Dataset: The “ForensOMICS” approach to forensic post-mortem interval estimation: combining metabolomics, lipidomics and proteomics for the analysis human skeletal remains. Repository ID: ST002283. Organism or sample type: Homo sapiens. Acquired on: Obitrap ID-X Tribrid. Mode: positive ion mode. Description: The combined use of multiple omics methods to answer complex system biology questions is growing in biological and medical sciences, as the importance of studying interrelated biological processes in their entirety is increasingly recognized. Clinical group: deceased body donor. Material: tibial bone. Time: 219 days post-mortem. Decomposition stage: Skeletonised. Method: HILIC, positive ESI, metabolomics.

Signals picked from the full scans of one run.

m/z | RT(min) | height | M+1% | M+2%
651.4818 | 7.65 | 9.4e4 | - | -
756.5320 | 7.65 | 9.2e4 | - | -
504.3369 | 7.65 | 8.0e4 | - | -
697.4384 | 7.65 | 7.0e4 | - | -
739.5337 | 7.65 | 6.9e4 | 83 | -
880.6123 | 7.65 | 6.8e4 | - | -
828.5139 | 7.65 | 6.1e4 | - | -
248.1022 | 7.65 | 5.8e4 | - | -
629.9707 | 7.65 | 5.6e4 | - | -
305.1562 | 7.65 | 5.4e4 | - | -
864.0356 | 7.65 | 5.2e4 | - | -
583.0740 | 7.65 | 5.2e4 | - | -
783.5601 | 7.65 | 5.1e4 | 65 | -
466.4092 | 7.65 | 4.9e4 | - | -
887.6068 | 7.65 | 4.8e4 | - | -
563.4298 | 7.65 | 4.6e4 | - | -
946.1512 | 7.65 | 4.6e4 | - | -
437.2348 | 7.65 | 4.2e4 | - | -
709.5150 | 7.65 | 4.2e4 | - | -
776.4837 | 7.65 | 4.1e4 | - | -
827.5856 | 7.65 | 4.0e4 | - | -
436.3987 | 7.65 | 4.0e4 | - | -
342.2117 | 7.65 | 3.9e4 | - | -
510.4350 | 7.65 | 3.9e4 | - | -
524.7073 | 7.65 | 3.6e4 | - | -
877.6626 | 7.65 | 3.6e4 | - | -
612.7588 | 7.65 | 3.6e4 | - | -
384.1874 | 7.69 | 2.8e5 | 15 | -
327.1653 | 7.69 | 9.7e4 | - | -
358.2076 | 7.69 | 7.5e4 | - | -
335.1316 | 7.69 | 5.5e4 | - | -
313.1496 | 7.70 | 2.2e5 | 18 | -
406.1692 | 7.70 | 6.8e4 | - | -
429.2448 | 7.70 | 5.6e4 | - | -
367.1608 | 7.71 | 6.1e4 | - | -
173.4625 | 7.71 | 6.1e4 | - | -
142.0970 | 7.71 | 3.9e4 | - | -
371.2033 | 7.71 | 3.6e4 | - | -
212.1499 | 7.71 | 3.6e4 | - | -
572.2310 | 7.72 | 3.7e4 | - | -
